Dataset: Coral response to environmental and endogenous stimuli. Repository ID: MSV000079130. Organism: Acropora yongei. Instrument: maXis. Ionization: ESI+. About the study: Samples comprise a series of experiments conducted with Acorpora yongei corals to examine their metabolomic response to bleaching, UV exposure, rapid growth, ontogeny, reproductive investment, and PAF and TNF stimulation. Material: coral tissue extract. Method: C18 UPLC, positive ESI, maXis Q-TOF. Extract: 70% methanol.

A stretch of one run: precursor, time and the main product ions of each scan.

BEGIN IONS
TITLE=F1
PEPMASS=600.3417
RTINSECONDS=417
104.108 43
124.999 6
160.066 6
212.160 6
213.036 6
213.231 7
263.056 6
342.301 6
345.202 8
451.258 11
473.044 6
473.299 100
474.305 26
532.375 66
532.449 7
533.380 30
548.301 6
598.377 7
END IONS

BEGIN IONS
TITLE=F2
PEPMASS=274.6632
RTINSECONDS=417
104.108 24
112.991 35
118.920 19
136.929 33
139.030 22
154.946 23
162.947 28
167.044 11
172.950 12
180.960 27
184.073 100
192.956 15
200.980 12
210.966 13
228.977 17
246.996 11
252.158 11
254.996 16
END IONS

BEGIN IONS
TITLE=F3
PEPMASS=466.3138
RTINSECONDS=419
98.986 4
155.009 8
294.316 100
295.318 20
296.327 4
312.324 34
313.329 10
392.295 7
393.297 3
448.317 5
464.307 3
END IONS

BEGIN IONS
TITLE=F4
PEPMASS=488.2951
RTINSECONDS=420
93.073 10
120.968 15
145.996 26
176.993 63
177.024 11
195.004 31
198.085 10
208.127 10
281.303 12
329.150 11
339.176 11
417.229 10
423.262 11
427.262 26
445.271 100
446.268 26
447.280 19
481.271 11
END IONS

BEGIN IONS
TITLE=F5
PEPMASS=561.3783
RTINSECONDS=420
104.111 59
107.088 53
184.075 100
226.141 50
236.036 54
243.158 57
252.020 55
257.024 51
288.934 51
289.158 66
302.243 58
304.062 54
316.043 53
340.295 50
379.186 67
489.223 51
501.273 59
559.430 77
END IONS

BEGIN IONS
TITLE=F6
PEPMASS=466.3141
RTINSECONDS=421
98.977 7
142.023 7
157.091 7
180.040 7
184.069 10
197.049 7
206.119 7
248.945 7
294.315 100
295.315 22
296.321 15
307.151 7
312.327 11
313.324 14
322.890 7
392.289 12
449.316 9
464.308 13
END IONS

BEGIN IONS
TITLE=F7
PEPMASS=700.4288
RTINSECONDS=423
157.041 6
184.073 100
185.075 10
221.111 6
289.242 6
341.306 6
376.702 8
388.273 7
418.184 6
441.527 6
448.163 6
459.082 6
468.287 8
499.390 6
514.382 7
517.367 7
543.368 6
698.565 7
END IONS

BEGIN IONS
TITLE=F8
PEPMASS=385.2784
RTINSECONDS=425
101.059 72
116.991 92
128.989 82
145.023 75
153.032 76
153.091 86
154.943 79
157.104 72
161.057 77
161.983 73
174.093 82
184.079 76
197.013 82
198.071 90
201.065 87
203.119 97
290.170 96
315.173 100
END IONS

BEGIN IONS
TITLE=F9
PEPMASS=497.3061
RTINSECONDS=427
136.049 9
184.073 15
209.038 9
214.139 8
228.975 8
240.024 9
285.140 8
293.181 8
299.123 10
324.279 9
355.198 8
365.268 9
410.274 8
437.262 100
438.273 36
439.310 15
455.288 10
456.317 9
END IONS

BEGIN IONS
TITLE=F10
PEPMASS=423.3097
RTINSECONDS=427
135.118 11
157.100 41
171.126 11
174.137 11
195.113 13
197.137 14
203.071 12
209.076 11
210.137 12
211.148 16
223.144 12
225.011 11
225.162 12
293.134 14
321.254 10
363.271 100
364.268 19
365.266 15
END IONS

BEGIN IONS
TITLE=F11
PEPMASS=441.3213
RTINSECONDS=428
133.102 38
145.101 36
155.085 90
157.101 49
159.115 38
171.118 48
173.135 35
183.116 56
185.131 69
195.117 54
197.131 51
199.146 42
209.130 33
211.149 100
223.145 42
225.162 80
249.164 39
363.267 83
END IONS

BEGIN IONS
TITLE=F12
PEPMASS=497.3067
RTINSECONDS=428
104.109 10
139.037 12
155.004 13
184.072 14
184.109 11
204.064 10
266.730 12
281.930 14
285.144 14
286.143 12
314.043 11
412.324 12
436.233 13
437.266 100
438.268 36
439.275 16
439.306 17
479.312 13
END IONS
